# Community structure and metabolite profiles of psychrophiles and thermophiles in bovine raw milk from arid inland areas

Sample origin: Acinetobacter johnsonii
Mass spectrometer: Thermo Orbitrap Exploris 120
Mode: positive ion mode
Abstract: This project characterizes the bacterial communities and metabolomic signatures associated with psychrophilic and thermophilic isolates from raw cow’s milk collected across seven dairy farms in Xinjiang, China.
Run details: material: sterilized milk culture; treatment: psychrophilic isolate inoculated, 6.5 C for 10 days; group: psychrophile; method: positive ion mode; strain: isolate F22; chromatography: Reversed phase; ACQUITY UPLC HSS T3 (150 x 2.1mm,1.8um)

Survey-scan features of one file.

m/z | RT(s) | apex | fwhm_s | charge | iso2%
811.8432 | 274 | 4.5e4 | 17 | - | -
809.5415 | 274 | 3.8e4 | 29 | - | -
529.3502 | 274 | 6.0e4 | 4 | - | -
487.2931 | 274 | 5.9e4 | 4 | - | -
540.3652 | 274 | 5.3e4 | 22 | - | -
229.1418 | 274 | 3.9e4 | 5 | - | -
521.2773 | 275 | 7.9e4 | 3 | - | -
901.7125 | 275 | 8.9e4 | 2 | - | -
347.4283 | 275 | 4.9e4 | 14 | - | -
614.2969 | 276 | 7.9e4 | 2 | 1 | -
205.0607 | 276 | 6.1e4 | 2 | - | -
178.1595 | 276 | 5.0e4 | 2 | - | -
902.1586 | 276 | 4.2e4 | 11 | - | -
183.0786 | 276 | 3.9e5 | 3 | 1 | -
155.0472 | 276 | 7.3e4 | 2 | - | -
198.1495 | 276 | 3.7e4 | 3 | - | -
220.1315 | 277 | 4.6e4 | 2 | - | -
182.1545 | 277 | 7.8e4 | 4 | - | -
725.9711 | 277 | 4.0e4 | 19 | - | -
236.2304 | 277 | 3.9e4 | 2 | - | -
811.6419 | 277 | 4.8e4 | 7 | - | -
471.4535 | 277 | 3.6e4 | 2 | - | -
606.3308 | 278 | 6.2e4 | 2 | 1 | -
265.1918 | 278 | 6.1e4 | 2 | - | -
313.1921 | 278 | 3.6e4 | 2 | - | -
501.3089 | 278 | 2.0e5 | 3 | 1 | -
244.1915 | 278 | 3.8e4 | 4 | - | -
292.2030 | 279 | 8.3e4 | 2 | - | -
233.0792 | 279 | 7.8e4 | 2 | - | -
314.1852 | 279 | 3.9e4 | 2 | - | -
196.0611 | 280 | 3.0e5 | 2 | 1 | -
243.1575 | 280 | 2.5e5 | 2 | 1 | -
586.3619 | 280 | 8.1e4 | 3 | 1 | -
315.8165 | 280 | 6.5e4 | 8 | - | -
285.1682 | 280 | 6.2e4 | 4 | - | -
330.1777 | 280 | 5.9e4 | 3 | - | -
219.1751 | 280 | 1.6e5 | 3 | 1 | 23
263.1865 | 280 | 6.9e4 | 3 | - | -
168.0296 | 280 | 4.4e4 | 2 | - | -
811.7429 | 280 | 4.3e4 | 4 | - | -
810.0430 | 280 | 4.9e4 | 7 | - | -
276.7913 | 280 | 3.6e4 | 11 | - | -
537.3061 | 281 | 5.2e4 | 3 | 1 | -
238.1210 | 281 | 3.1e5 | 2 | 1 | -
290.2699 | 281 | 9.6e4 | 2 | - | -
260.1031 | 281 | 8.8e4 | 2 | - | -
157.1339 | 281 | 4.5e4 | 3 | - | -
535.2933 | 281 | 8.2e4 | 3 | 1 | -
529.3397 | 281 | 5.2e4 | 2 | 1 | -
338.4226 | 281 | 4.2e4 | 10 | - | -
221.1154 | 282 | 7.0e4 | 2 | - | -
256.1915 | 282 | 3.9e4 | 4 | - | -
181.1229 | 282 | 3.7e4 | 27 | - | -
423.1388 | 282 | 7.2e4 | 3 | - | -
614.4293 | 282 | 1.8e5 | 2 | 1 | -
236.2303 | 282 | 9.6e4 | 2 | 2 | -
383.1462 | 282 | 7.4e4 | 3 | - | -
381.2705 | 282 | 5.9e4 | 2 | 2 | -
540.0304 | 282 | 5.4e4 | 24 | - | -
401.1568 | 282 | 4.0e4 | 3 | - | -
471.4534 | 283 | 8.9e4 | 2 | 1 | -
300.2542 | 283 | 3.9e4 | 2 | - | -
102.0341 | 283 | 3.1e5 | 49 | - | -
178.1232 | 283 | 2.5e5 | 2 | 1 | -
441.8439 | 283 | 5.4e4 | 4 | - | -
212.1652 | 283 | 3.3e5 | 2 | 1 | -
230.1758 | 283 | 1.6e5 | 3 | 1 | -
571.4698 | 283 | 1.2e5 | 2 | 1 | -
519.4095 | 283 | 8.0e4 | 5 | - | -
135.0808 | 283 | 8.0e4 | 2 | - | -
294.8983 | 283 | 7.6e4 | 4 | - | -
260.2083 | 283 | 4.5e4 | 4 | - | -
252.1581 | 284 | 1.0e5 | 3 | - | -
242.1759 | 284 | 8.4e4 | 3 | - | -
346.6089 | 284 | 5.9e4 | 4 | 3 | -
264.1579 | 284 | 1.0e5 | 3 | - | -
576.3687 | 284 | 3.8e4 | 4 | - | -
187.0654 | 284 | 6.5e4 | 7 | - | -
519.9113 | 284 | 5.6e4 | 4 | 2 | -
302.2700 | 284 | 4.1e4 | 3 | - | -
358.1485 | 284 | 9.3e4 | 2 | 1 | -
112.0183 | 285 | 3.0e5 | 40 | - | -
347.2316 | 285 | 1.7e5 | 2 | 1 | -
325.2497 | 285 | 1.3e5 | 2 | 1 | -
264.2254 | 285 | 8.8e4 | 2 | 2 | -
340.2315 | 285 | 1.4e5 | 5 | 1 | -
295.1736 | 285 | 9.7e4 | 2 | - | -
574.3045 | 285 | 5.8e4 | 2 | - | -
257.2232 | 286 | 6.9e4 | 2 | - | -
279.2051 | 286 | 5.8e4 | 2 | - | -
332.3171 | 286 | 4.9e4 | 14 | - | -
265.2017 | 286 | 4.6e4 | 4 | - | -
295.1527 | 286 | 3.5e4 | 11 | - | -
262.2385 | 287 | 9.4e4 | 2 | - | -
610.3019 | 287 | 8.5e4 | 3 | 1 | -
438.3229 | 287 | 5.3e4 | 2 | - | -
334.2963 | 288 | 1.1e5 | 2 | 1 | -
112.0183 | 288 | 3.1e5 | 4 | - | -
251.7340 | 288 | 2.5e5 | 3 | 2 | -
216.1965 | 288 | 1.7e5 | 2 | 1 | -
262.2175 | 288 | 1.6e5 | 2 | 1 | -
238.1786 | 288 | 7.3e4 | 3 | - | -
198.1859 | 288 | 4.4e4 | 3 | - | -
200.1652 | 288 | 2.0e5 | 4 | 1 | -
376.2033 | 288 | 5.7e4 | 3 | - | -
222.1472 | 289 | 2.6e5 | 4 | 1 | -
901.9362 | 289 | 3.9e4 | 3 | - | -
199.1312 | 289 | 3.5e4 | 6 | - | -
650.8091 | 289 | 4.8e4 | 7 | - | -
539.3514 | 289 | 3.9e4 | 3 | - | -
306.2438 | 289 | 5.3e4 | 2 | - | -
264.2331 | 289 | 3.8e4 | 2 | - | -
313.1270 | 290 | 6.6e4 | 2 | - | -
583.3788 | 290 | 5.9e4 | 4 | 2 | -
604.3152 | 290 | 4.0e4 | 2 | - | -
244.2279 | 290 | 1.4e5 | 2 | 1 | -
304.2857 | 290 | 7.0e4 | 3 | - | -
102.5358 | 290 | 4.0e4 | 30 | - | -
561.3652 | 290 | 3.9e4 | 4 | 2 | -
634.3618 | 290 | 5.7e4 | 2 | 1 | -
221.1156 | 291 | 4.7e4 | 5 | - | -
671.4301 | 291 | 3.6e4 | 4 | 2 | -
360.2942 | 292 | 1.5e5 | 2 | 1 | -
125.0965 | 292 | 1.2e5 | 3 | - | -
213.1102 | 292 | 5.3e4 | 7 | - | -
329.1694 | 292 | 3.4e5 | 2 | 1 | -
247.1550 | 292 | 1.0e5 | 3 | - | -
113.0601 | 293 | 7.5e4 | 4 | - | -
178.1596 | 293 | 5.7e4 | 2 | - | -
650.6083 | 293 | 5.0e4 | 4 | - | -
389.2530 | 293 | 4.0e4 | 6 | - | -
334.2388 | 293 | 1.5e5 | 2 | 1 | -
274.2386 | 293 | 6.3e4 | 2 | - | -
268.1864 | 293 | 4.3e4 | 3 | - | -
178.0999 | 294 | 4.4e4 | 2 | - | -
343.2547 | 294 | 7.5e4 | 2 | 2 | -
315.1789 | 294 | 5.7e4 | 4 | - | -
234.1474 | 294 | 4.9e4 | 3 | - | -
228.2330 | 295 | 5.7e4 | 2 | - | -
159.1173 | 295 | 5.5e4 | 2 | - | -
270.2436 | 296 | 5.0e4 | 3 | - | -
397.1618 | 296 | 2.1e5 | 3 | 1 | -
237.1475 | 296 | 6.1e4 | 6 | - | -
437.1545 | 296 | 2.9e5 | 3 | 1 | -
684.3750 | 296 | 1.3e5 | 3 | 1 | -
380.2631 | 296 | 1.7e5 | 2 | 1 | -
377.8201 | 297 | 2.9e5 | 3 | 2 | -
186.1858 | 297 | 7.7e4 | 4 | - | -
180.1753 | 297 | 1.5e5 | 3 | - | -
252.2158 | 297 | 9.8e4 | 3 | 3 | -
302.1971 | 297 | 8.2e4 | 3 | - | -
339.1378 | 297 | 4.2e4 | 2 | - | -
288.2544 | 297 | 4.1e4 | 3 | - | -
700.4520 | 297 | 4.0e4 | 3 | - | -
181.1593 | 297 | 3.8e4 | 3 | - | -
198.1859 | 297 | 1.5e5 | 2 | - | -
542.5082 | 297 | 5.7e4 | 1 | - | -
208.1702 | 297 | 4.5e4 | 3 | - | -
136.0220 | 297 | 4.1e4 | 6 | - | -
163.1486 | 297 | 3.8e4 | 2 | - | -
644.4041 | 297 | 3.7e4 | 3 | - | -
245.1758 | 298 | 5.4e4 | 3 | - | -
651.2093 | 298 | 5.1e4 | 4 | - | -
678.4380 | 298 | 3.6e4 | 4 | 2 | -
427.4272 | 298 | 5.8e4 | 3 | - | -
347.4285 | 298 | 4.4e4 | 4 | - | -
634.4117 | 298 | 4.1e4 | 3 | 2 | -
546.3582 | 298 | 4.1e4 | 4 | - | -
345.1170 | 298 | 5.8e4 | 2 | - | -
590.3845 | 298 | 4.5e4 | 4 | - | -
304.2857 | 299 | 8.4e4 | 4 | - | -
211.1337 | 299 | 3.5e4 | 8 | - | -
625.2564 | 299 | 4.4e4 | 2 | - | -
300.2543 | 299 | 2.4e5 | 2 | 2 | -
471.2210 | 299 | 6.3e4 | 3 | 1 | -
250.2462 | 299 | 3.7e4 | 2 | - | -
499.4854 | 299 | 3.7e4 | 2 | - | -
179.0421 | 300 | 5.7e4 | 2 | - | -
355.8070 | 300 | 6.7e4 | 3 | - | -
339.1580 | 300 | 9.0e4 | 3 | - | -
109.1015 | 301 | 7.2e4 | 3 | - | -
277.2019 | 301 | 3.8e4 | 3 | - | -
353.1466 | 301 | 1.0e5 | 3 | 1 | -
278.2410 | 301 | 4.6e4 | 2 | - | -
144.1387 | 301 | 1.3e5 | 3 | - | -
678.3882 | 301 | 7.8e4 | 3 | 1 | -
255.1582 | 301 | 3.6e4 | 5 | - | -
299.1839 | 302 | 5.0e4 | 4 | - | -
207.1424 | 302 | 1.3e5 | 2 | - | -
266.2487 | 302 | 4.8e4 | 3 | - | -
129.0702 | 303 | 5.5e4 | 4 | - | -
376.8121 | 303 | 5.4e4 | 2 | 2 | -
232.1915 | 303 | 4.7e4 | 2 | - | -
230.2122 | 303 | 8.0e4 | 3 | - | -
228.2693 | 303 | 5.9e4 | 2 | - | -
263.1629 | 304 | 3.9e4 | 8 | - | -
478.3545 | 304 | 1.3e5 | 2 | 1 | -
307.1412 | 304 | 4.9e4 | 3 | - | -
279.2176 | 304 | 5.0e4 | 4 | - | -
312.0968 | 304 | 4.5e4 | 2 | - | -
